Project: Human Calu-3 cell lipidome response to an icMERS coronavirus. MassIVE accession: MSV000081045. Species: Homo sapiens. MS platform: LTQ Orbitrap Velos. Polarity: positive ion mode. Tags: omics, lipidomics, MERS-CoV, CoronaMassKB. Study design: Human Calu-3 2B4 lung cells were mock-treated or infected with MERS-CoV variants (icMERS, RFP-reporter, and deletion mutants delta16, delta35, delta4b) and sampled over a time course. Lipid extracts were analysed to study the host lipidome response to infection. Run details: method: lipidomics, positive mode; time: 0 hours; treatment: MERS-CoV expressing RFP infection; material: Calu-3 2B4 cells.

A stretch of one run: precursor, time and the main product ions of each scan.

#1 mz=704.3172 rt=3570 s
m/z | Height
184.0401 | 100
339.3131 | 18
340.3285 | 29
364.2896 | 61
365.3051 | 83
366.3232 | 37
392.3950 | 33
563.7122 | 92
685.7850 | 26
686.6951 | 62

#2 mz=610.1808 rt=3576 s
m/z | Height
149.0447 | 17
221.0840 | 38
222.0845 | 16
266.9984 | 14
281.0507 | 24
282.0511 | 15
285.0092 | 20
355.0692 | 87
356.0698 | 100
401.9840 | 16

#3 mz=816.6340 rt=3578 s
m/z | Height
183.9696 | 100
184.9498 | 27
185.9802 | 9
631.5862 | 15
675.5304 | 4
693.4526 | 11
757.5654 | 19
773.5940 | 8
816.6350 | 23

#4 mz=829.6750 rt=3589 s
m/z | Height
183.9958 | 100
630.6150 | 16
644.6964 | 5
769.7044 | 4
770.6285 | 6
786.6450 | 12
811.6911 | 39

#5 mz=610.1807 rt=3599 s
m/z | Height
149.0447 | 12
221.0841 | 31
239.0948 | 7
266.9987 | 14
281.0508 | 21
285.0093 | 17
299.0611 | 11
355.0692 | 100
400.9839 | 15
415.0362 | 10

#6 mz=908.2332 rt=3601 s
m/z | Height
149.0446 | 21
223.0632 | 30
225.0425 | 32
266.9985 | 56
281.0506 | 87
285.0092 | 75
299.0610 | 46
341.0172 | 70
355.0692 | 100
359.0278 | 35

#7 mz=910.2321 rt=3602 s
m/z | Height
281.0509 | 41
283.0183 | 40
285.0092 | 31
299.0609 | 26
341.0169 | 48
355.0690 | 100
356.0690 | 49
357.0670 | 58
504.3434 | 39
824.5432 | 27

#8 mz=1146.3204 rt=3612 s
m/z | Height
341.1477 | 20
355.0980 | 29
429.1165 | 71
430.1728 | 25
503.2146 | 30
577.2030 | 21
810.7635 | 19
1111.7827 | 18
1112.4222 | 100
1129.1123 | 17

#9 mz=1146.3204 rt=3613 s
m/z | Height
281.0932 | 10
341.1586 | 11
355.0578 | 38
429.1269 | 36
445.2487 | 17
503.1245 | 17
519.2289 | 12
984.2270 | 10
1042.5947 | 11
1111.1682 | 100

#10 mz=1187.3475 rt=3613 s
m/z | Height
517.3262 | 66
613.3349 | 100
720.6222 | 45
792.7155 | 42
798.4046 | 78
808.6232 | 43
867.6182 | 61
1026.9111 | 68
1106.5807 | 65
1128.6947 | 46

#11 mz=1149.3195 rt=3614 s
m/z | Height
343.0904 | 9
355.1990 | 21
429.3991 | 9
430.1584 | 19
431.2565 | 13
503.3408 | 9
1090.0938 | 9
1112.8004 | 14
1114.3771 | 100
1132.1971 | 10

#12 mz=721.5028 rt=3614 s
m/z | Height
183.9888 | 100
185.0014 | 21
186.0615 | 7
364.3328 | 13
623.6042 | 4
662.5385 | 5
663.4996 | 10
703.6873 | 8
704.5962 | 13
705.6646 | 8

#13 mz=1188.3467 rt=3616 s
m/z | Height
771.5527 | 37
796.6002 | 37
878.2202 | 52
896.5392 | 35
987.7683 | 41
1016.6297 | 34
1102.2487 | 36
1130.2661 | 66
1172.9261 | 100
1175.4136 | 44

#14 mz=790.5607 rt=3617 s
m/z | Height
183.9799 | 100
184.9926 | 20
186.0610 | 4
605.6073 | 79
747.6250 | 8

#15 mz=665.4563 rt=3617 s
m/z | Height
496.2683 | 5
497.2708 | 5
551.3273 | 8
552.3311 | 52
553.3341 | 73
608.3934 | 44
609.3966 | 100
665.4550 | 41

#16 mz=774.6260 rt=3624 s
m/z | Height
184.0057 | 100
184.9816 | 15
505.4018 | 5
731.5575 | 5
774.6162 | 46

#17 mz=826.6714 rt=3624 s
m/z | Height
120.9659 | 9
164.0082 | 10
184.0730 | 100
185.0767 | 18
186.0775 | 6
222.0136 | 6
335.3306 | 4
487.2212 | 7
685.5521 | 16
783.5280 | 13

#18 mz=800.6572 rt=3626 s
m/z | Height
183.9910 | 100
184.9868 | 16
185.9493 | 4
658.7050 | 5
659.6474 | 45
740.4573 | 6
741.6641 | 5
757.5416 | 15
782.7249 | 14
800.6458 | 19

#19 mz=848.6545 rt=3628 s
m/z | Height
184.0732 | 21
848.6567 | 100

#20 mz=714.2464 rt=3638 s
m/z | Height
237.0791 | 100
294.3153 | 21
295.3185 | 22
311.0975 | 5

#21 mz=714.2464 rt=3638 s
m/z | Height
207.0283 | 6
237.0605 | 100
294.3356 | 15
295.3398 | 17
311.1239 | 14
355.1061 | 8
371.1440 | 11
385.1498 | 5
445.1884 | 6
459.1749 | 6

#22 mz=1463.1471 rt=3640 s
m/z | Height
590.6755 | 29
591.8081 | 52
592.7579 | 33
730.6392 | 55
731.7123 | 100
732.7432 | 73
733.9117 | 99
984.0520 | 38
1402.2616 | 31
1445.4237 | 48

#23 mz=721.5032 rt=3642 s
m/z | Height
183.9388 | 100
184.9509 | 11
580.5612 | 5
703.7321 | 8

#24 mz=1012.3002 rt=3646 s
m/z | Height
281.0731 | 33
341.0487 | 33
355.1114 | 58
356.1017 | 35
429.0748 | 87
430.0469 | 73
503.1016 | 77
504.1122 | 75
963.6228 | 53
964.2554 | 100

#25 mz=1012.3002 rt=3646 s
m/z | Height
281.0087 | 26
340.9753 | 18
355.0659 | 47
371.0948 | 19
429.0622 | 100
445.0897 | 15
503.1215 | 77
962.5552 | 21
963.2328 | 68
977.2292 | 30

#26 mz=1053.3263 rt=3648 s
m/z | Height
390.0947 | 23
507.3422 | 20
782.6297 | 22
823.6548 | 26
966.3065 | 70
994.8549 | 28
1018.7609 | 100
1035.8473 | 86
1037.0894 | 21
1048.8949 | 37

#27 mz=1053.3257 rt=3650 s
m/z | Height
311.3855 | 22
690.9608 | 29
704.8264 | 17
769.9445 | 18
894.8476 | 18
965.2509 | 100
994.0062 | 35
1017.8258 | 71
1035.1375 | 32
1035.8638 | 54

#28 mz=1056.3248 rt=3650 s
m/z | Height
967.9175 | 57
968.9563 | 15
974.1185 | 19
996.1995 | 20
996.8574 | 16
1018.6326 | 28
1020.7490 | 100
1034.2413 | 22
1038.0376 | 89
1038.9242 | 33

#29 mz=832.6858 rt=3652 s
m/z | Height
183.9712 | 10
418.2910 | 14
446.3419 | 9
447.3719 | 13
633.6130 | 15
647.6400 | 12
691.6393 | 100
773.5688 | 16
789.5899 | 12
814.7128 | 11

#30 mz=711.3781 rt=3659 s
m/z | Height
319.3619 | 24
337.3350 | 100
340.0223 | 30
565.6525 | 91
587.6456 | 40
590.6514 | 14
591.6545 | 33
613.6605 | 18
693.3997 | 18
694.3530 | 48

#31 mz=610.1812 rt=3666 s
m/z | Height
147.0655 | 17
149.0448 | 36
221.0842 | 69
239.0950 | 16
266.9988 | 49
281.0509 | 51
285.0095 | 64
299.0612 | 27
355.0694 | 100
400.9839 | 37

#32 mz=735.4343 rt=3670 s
m/z | Height
184.0072 | 30
321.9964 | 27
361.4025 | 35
379.3878 | 100
593.6646 | 13
594.6513 | 14
611.6246 | 11
637.6167 | 10
717.7960 | 10
718.4802 | 24

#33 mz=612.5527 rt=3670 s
m/z | Height
149.0447 | 14
221.0840 | 29
264.2684 | 21
281.0506 | 13
283.2624 | 16
313.2730 | 16
339.2890 | 14
355.0693 | 62
356.0698 | 41
357.0672 | 100

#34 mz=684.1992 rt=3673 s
m/z | Height
149.0448 | 21
221.0843 | 41
225.0428 | 20
281.0510 | 17
285.0096 | 13
341.0175 | 100
355.0697 | 60
359.0284 | 53
400.9842 | 15
429.0883 | 36

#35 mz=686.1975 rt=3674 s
m/z | Height
149.0446 | 40
221.0841 | 62
341.0171 | 97
342.0177 | 54
343.0151 | 100
355.0691 | 57
357.0671 | 60
359.0279 | 54
361.0256 | 53
431.0858 | 46

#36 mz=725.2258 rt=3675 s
m/z | Height
361.2337 | 33
364.2061 | 100
365.2499 | 47
600.5421 | 28
601.5533 | 28
627.6072 | 32
666.4186 | 50
681.4778 | 54
682.5792 | 32
707.5823 | 35

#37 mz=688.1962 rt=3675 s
m/z | Height
149.0446 | 35
221.0842 | 43
223.0802 | 34
341.0171 | 42
342.0176 | 38
343.0150 | 100
344.0154 | 44
345.0128 | 38
357.0672 | 60
361.0257 | 61

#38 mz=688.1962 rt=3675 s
m/z | Height
343.0179 | 17
356.0948 | 8
357.0789 | 22
358.0739 | 10
359.0714 | 10
429.1037 | 17
430.1556 | 31
431.1026 | 100
432.0971 | 67
433.0783 | 82

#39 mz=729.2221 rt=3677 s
m/z | Height
132.1649 | 35
209.2274 | 33
239.8088 | 32
284.2088 | 35
313.2687 | 40
339.2897 | 65
340.2943 | 100
342.3132 | 39
360.1745 | 34

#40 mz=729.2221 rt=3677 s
m/z | Height
390.3381 | 100
391.4023 | 74
392.4021 | 31
393.3965 | 30
669.6728 | 55
670.7318 | 25
671.8110 | 23
685.6824 | 55
710.8509 | 25
711.7196 | 82

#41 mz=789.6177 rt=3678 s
m/z | Height
183.9873 | 100
184.9617 | 14
771.7445 | 4

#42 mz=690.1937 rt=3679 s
m/z | Height
343.0456 | 11
345.0298 | 12
357.0800 | 14
358.0880 | 13
359.0889 | 17
431.1308 | 43
432.1312 | 55
433.1106 | 100
434.1176 | 49
435.1092 | 42

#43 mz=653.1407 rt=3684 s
m/z | Height
221.0883 | 15
293.3116 | 19
297.3010 | 11
311.2817 | 48
357.2248 | 16
385.4170 | 19
431.2152 | 14
491.1269 | 25
634.7579 | 46
635.6805 | 100

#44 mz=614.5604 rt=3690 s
m/z | Height
313.2708 | 21
314.2786 | 31
340.2874 | 26
341.2765 | 27
357.0886 | 47
358.0887 | 34
359.0440 | 44
579.5842 | 100
596.7354 | 34
597.5776 | 91

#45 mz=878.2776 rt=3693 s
m/z | Height
237.0220 | 22
607.1853 | 7
828.3407 | 10
829.2394 | 100

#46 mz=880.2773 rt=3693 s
m/z | Height
163.0602 | 5
237.0791 | 100
238.0795 | 25
239.0756 | 22
311.0975 | 6

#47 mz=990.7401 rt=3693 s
m/z | Height
282.1484 | 8
648.7283 | 89
757.8522 | 12
766.1210 | 11
810.6945 | 32
903.0772 | 10
905.0426 | 11
914.9853 | 9
933.0253 | 10
972.7815 | 100

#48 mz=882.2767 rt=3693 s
m/z | Height
163.0601 | 6
237.0791 | 100
238.0795 | 47
239.0755 | 58
240.0768 | 10
311.0969 | 5
313.0956 | 5

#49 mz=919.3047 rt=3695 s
m/z | Height
733.6976 | 24
734.8385 | 24
831.6001 | 46
836.7385 | 76
837.7583 | 55
858.6469 | 100
859.7385 | 50
883.3859 | 20
900.8766 | 74
901.8011 | 57

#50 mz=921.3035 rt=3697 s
m/z | Height
685.5267 | 15
736.7836 | 30
835.8468 | 49
836.7870 | 79
838.7988 | 100
839.7162 | 72
840.9306 | 20
860.6096 | 21
861.7593 | 26
903.9971 | 43

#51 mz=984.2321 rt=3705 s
m/z | Height
823.8248 | 28
838.7878 | 31
839.7781 | 25
862.5914 | 25
924.9822 | 31
925.8868 | 51
926.9185 | 27
941.2540 | 28
966.8356 | 100
967.7867 | 90

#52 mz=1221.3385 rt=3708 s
m/z | Height
341.0012 | 20
355.0988 | 34
355.9407 | 17
429.1744 | 66
430.1509 | 26
503.3005 | 21
504.0962 | 27
520.2408 | 11
1185.7188 | 100
1186.3723 | 93

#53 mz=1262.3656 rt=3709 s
m/z | Height
837.8023 | 14
856.6416 | 22
864.6865 | 13
1034.0535 | 12
1086.1372 | 20
1087.1310 | 13
1101.3480 | 29
1174.0953 | 14
1175.0479 | 100
1246.7770 | 29

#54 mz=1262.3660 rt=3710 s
m/z | Height
836.7608 | 56
837.7755 | 47
959.6963 | 100
979.1967 | 35
1026.0714 | 27
1100.0944 | 43
1109.6652 | 29
1173.2516 | 37
1174.1841 | 73
1243.9343 | 29

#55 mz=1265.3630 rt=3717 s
m/z | Height
812.7460 | 13
838.7706 | 37
839.8903 | 15
1013.8235 | 14
1043.3513 | 15
1089.0748 | 13
1176.4564 | 14
1177.1199 | 100
1247.2211 | 37
1249.1685 | 25

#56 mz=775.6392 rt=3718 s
m/z | Height
183.9839 | 100
184.9545 | 22
185.9478 | 6
392.2768 | 4
635.7089 | 5
652.6497 | 38
733.5524 | 6
775.6477 | 16

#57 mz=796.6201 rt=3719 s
m/z | Height
616.7039 | 12
634.7347 | 5
655.6565 | 8
736.9904 | 12
737.6454 | 100
753.5975 | 9

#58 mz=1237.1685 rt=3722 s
m/z | Height
1027.0331 | 5
1100.1171 | 4
1101.0665 | 34
1114.2899 | 4
1115.1654 | 28
1189.0317 | 100
1203.0743 | 76
1204.0173 | 5
1205.1136 | 24
1221.1350 | 14

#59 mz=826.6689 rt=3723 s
m/z | Height
183.9945 | 32
627.6162 | 7
683.6802 | 4
684.8948 | 11
685.6899 | 100
826.6801 | 20

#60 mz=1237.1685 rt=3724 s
m/z | Height
1026.1814 | 7
1099.1804 | 6
1100.0815 | 38
1114.1466 | 27
1187.4569 | 13
1188.1580 | 100
1201.2809 | 11
1202.1782 | 69
1204.1415 | 25
1220.1239 | 15

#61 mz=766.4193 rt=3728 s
m/z | Height
120.9659 | 17
146.9816 | 19
164.0082 | 22
184.0731 | 100
294.3143 | 9
322.3471 | 8
323.3499 | 7
668.4729 | 21
707.4975 | 8
723.5305 | 15

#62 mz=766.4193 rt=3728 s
m/z | Height
183.9940 | 18
406.3598 | 6
625.6023 | 31
641.7219 | 6
642.6799 | 4
643.7303 | 4
668.5913 | 32
707.6130 | 72
723.6175 | 100
748.7208 | 8

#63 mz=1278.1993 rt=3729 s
m/z | Height
635.1129 | 64
847.6529 | 74
864.7209 | 46
895.0222 | 51
954.3752 | 57
1217.8719 | 100
1242.9116 | 50
1260.7716 | 46
1261.8844 | 74
1262.5533 | 44

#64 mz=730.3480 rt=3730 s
m/z | Height
107.0130 | 13
127.8801 | 14
133.0689 | 13
258.2724 | 16
568.3333 | 13
670.1298 | 12
730.3522 | 100

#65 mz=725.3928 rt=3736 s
m/z | Height
333.3803 | 28
340.0574 | 24
351.3809 | 100
708.3392 | 37

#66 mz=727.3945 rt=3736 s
m/z | Height
340.1201 | 18
341.0012 | 7
342.0782 | 15
351.3851 | 100
352.4184 | 51
353.3892 | 46
708.1393 | 6
709.1632 | 5
710.4172 | 81

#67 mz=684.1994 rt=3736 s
m/z | Height
149.0447 | 23
221.0842 | 42
225.0426 | 22
281.0509 | 18
285.0093 | 14
341.0174 | 100
355.0694 | 54
359.0282 | 55
400.9840 | 17
429.0881 | 28

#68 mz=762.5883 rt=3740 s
m/z | Height
184.0367 | 100
185.0040 | 11
577.6149 | 19
621.7279 | 6
663.5506 | 10

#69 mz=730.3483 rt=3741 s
m/z | Height
184.0731 | 7
294.3151 | 6
339.2890 | 100
367.3198 | 22
392.2918 | 17
730.3499 | 34

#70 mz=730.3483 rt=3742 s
m/z | Height
339.3101 | 16
364.3076 | 20
367.3137 | 8
392.3453 | 100
712.7086 | 16

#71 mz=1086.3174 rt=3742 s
m/z | Height
355.0686 | 84
356.0435 | 46
429.0976 | 46
430.0660 | 37
503.1852 | 41
504.2185 | 39
1038.2727 | 100
1052.2129 | 29
1054.1056 | 42
1070.1525 | 52

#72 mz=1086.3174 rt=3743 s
m/z | Height
280.9910 | 34
341.0067 | 23
355.0334 | 100
429.0751 | 72
503.1151 | 65
1036.7847 | 46
1037.3936 | 63
1051.1560 | 36
1053.1968 | 47
1069.1278 | 47

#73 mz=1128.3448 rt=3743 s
m/z | Height
907.0702 | 14
953.0425 | 27
967.1333 | 26
1040.5322 | 30
1041.1804 | 100
1044.6808 | 25
1071.2876 | 28
1111.1620 | 19
1112.1593 | 51
1113.1769 | 23

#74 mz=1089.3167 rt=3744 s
m/z | Height
355.0217 | 42
356.0370 | 34
357.0346 | 31
429.0995 | 27
430.1612 | 23
1039.5073 | 38
1040.2483 | 100
1054.2655 | 36
1056.0067 | 55
1072.1547 | 44

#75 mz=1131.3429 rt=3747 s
m/z | Height
548.4652 | 44
685.5618 | 66
969.0437 | 19
1027.0818 | 33
1043.0284 | 47
1070.9507 | 19
1072.9136 | 30
1087.9055 | 19
1113.2206 | 26
1115.1663 | 100

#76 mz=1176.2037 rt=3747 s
m/z | Height
952.0084 | 17
966.0752 | 17
1040.1056 | 44
1053.4948 | 10
1054.2532 | 31
1128.0765 | 100
1141.6698 | 24
1142.3572 | 59
1144.1593 | 29
1160.1658 | 35

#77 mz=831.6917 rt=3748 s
m/z | Height
183.9350 | 100
669.7036 | 9
690.6260 | 4
787.6291 | 5
788.6084 | 21
813.7042 | 32

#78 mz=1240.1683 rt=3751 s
m/z | Height
1102.0608 | 9
1102.9802 | 27
1117.1062 | 26
1132.4680 | 23
1133.1071 | 53
1190.1890 | 9
1191.0682 | 100
1205.0186 | 37
1206.9918 | 20
1223.1205 | 33

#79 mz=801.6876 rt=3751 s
m/z | Height
184.0481 | 100
660.7028 | 30
783.8001 | 11

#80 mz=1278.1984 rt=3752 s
m/z | Height
685.6812 | 29
816.7243 | 30
843.0442 | 26
864.2820 | 35
1009.9443 | 26
1116.1479 | 36
1189.5618 | 72
1216.3126 | 47
1260.0717 | 100
1260.9362 | 64

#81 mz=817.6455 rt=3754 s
m/z | Height
184.0348 | 100
185.0115 | 17
632.7867 | 7
654.8427 | 9
655.7491 | 48
799.8177 | 7

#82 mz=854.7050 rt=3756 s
m/z | Height
184.0730 | 47
185.0768 | 5
670.6091 | 14
671.6130 | 100
794.6038 | 5
795.6047 | 65

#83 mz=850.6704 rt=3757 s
m/z | Height
184.0733 | 31
185.0770 | 1
850.6730 | 100

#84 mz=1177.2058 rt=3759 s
m/z | Height
805.4826 | 11
1042.1740 | 43
1056.2628 | 33
1129.6135 | 13
1130.2621 | 100
1143.2455 | 13
1144.2266 | 68
1146.1831 | 44
1160.8712 | 10
1162.0659 | 45

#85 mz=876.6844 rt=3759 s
m/z | Height
184.0732 | 51
876.6891 | 100

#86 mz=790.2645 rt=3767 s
m/z | Height
183.9642 | 100
184.9964 | 9
237.0049 | 50
237.9950 | 16
238.9774 | 17
311.1517 | 6
373.0601 | 4
605.5956 | 65
648.6141 | 13
649.6838 | 5

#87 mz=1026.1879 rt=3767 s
m/z | Height
147.0654 | 37
149.0447 | 74
221.0842 | 44
400.9839 | 36
460.9502 | 43
534.9697 | 44
594.9366 | 50
654.9026 | 38
728.9208 | 64
864.6874 | 100

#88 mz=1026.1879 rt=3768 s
m/z | Height
905.0597 | 24
993.1080 | 100
1009.1046 | 13

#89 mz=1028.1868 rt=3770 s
m/z | Height
907.1939 | 19
995.1320 | 100
1011.1137 | 16

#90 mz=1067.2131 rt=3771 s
m/z | Height
850.8254 | 32
851.9145 | 23
979.1090 | 52
1006.5313 | 61
1007.9211 | 67
1011.5840 | 42
1032.0760 | 32
1048.9314 | 100
1050.0096 | 93
1051.0983 | 27

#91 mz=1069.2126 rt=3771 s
m/z | Height
842.0020 | 27
965.5342 | 30
980.0086 | 33
981.1424 | 87
1009.0399 | 31
1009.9480 | 31
1013.5482 | 30
1051.0574 | 85
1051.9990 | 100
1053.0183 | 39

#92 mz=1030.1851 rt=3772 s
m/z | Height
908.1982 | 6
909.1121 | 24
996.5816 | 30
997.2066 | 100
1013.0915 | 21

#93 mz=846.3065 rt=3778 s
m/z | Height
146.9818 | 4
184.0731 | 30
185.0767 | 4
223.0636 | 12
237.0791 | 100
311.0976 | 8
663.5687 | 5
787.5579 | 7

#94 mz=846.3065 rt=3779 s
m/z | Height
237.0114 | 20
503.1128 | 7
661.6737 | 17
755.1925 | 100
787.6378 | 18

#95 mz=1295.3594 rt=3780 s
m/z | Height
355.1849 | 32
356.0948 | 20
357.1492 | 20
429.1440 | 44
431.4205 | 15
503.0123 | 14
505.2078 | 13
1245.5470 | 15
1260.6356 | 36
1261.3921 | 100

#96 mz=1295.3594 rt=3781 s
m/z | Height
281.0591 | 37
355.1546 | 42
356.1411 | 12
371.2769 | 9
429.1674 | 39
445.2626 | 13
503.2552 | 19
504.2006 | 8
1259.0737 | 15
1260.2208 | 100

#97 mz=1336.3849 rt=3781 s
m/z | Height
856.9385 | 54
892.2308 | 64
956.8682 | 48
998.0204 | 37
1161.0132 | 81
1175.1793 | 41
1278.1323 | 33
1308.8986 | 37
1319.2153 | 45
1320.1865 | 100

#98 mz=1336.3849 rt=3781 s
m/z | Height
626.7800 | 51
797.6375 | 51
961.0278 | 68
1016.0023 | 54
1040.1295 | 87
1122.9606 | 53
1220.1285 | 52
1248.0709 | 69
1276.0657 | 52
1318.5433 | 100

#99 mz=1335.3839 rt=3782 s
m/z | Height
333.2454 | 33
760.8010 | 19
824.1139 | 22
1069.2489 | 18
1108.2057 | 22
1247.2439 | 100
1250.4491 | 21
1275.2999 | 19
1317.5344 | 27
1319.0048 | 29

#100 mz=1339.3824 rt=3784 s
m/z | Height
739.6137 | 27
804.6960 | 26
812.9406 | 34
1178.7334 | 40
1180.4761 | 53
1218.7676 | 40
1250.1340 | 46
1254.9994 | 30
1280.2229 | 26
1321.2749 | 100
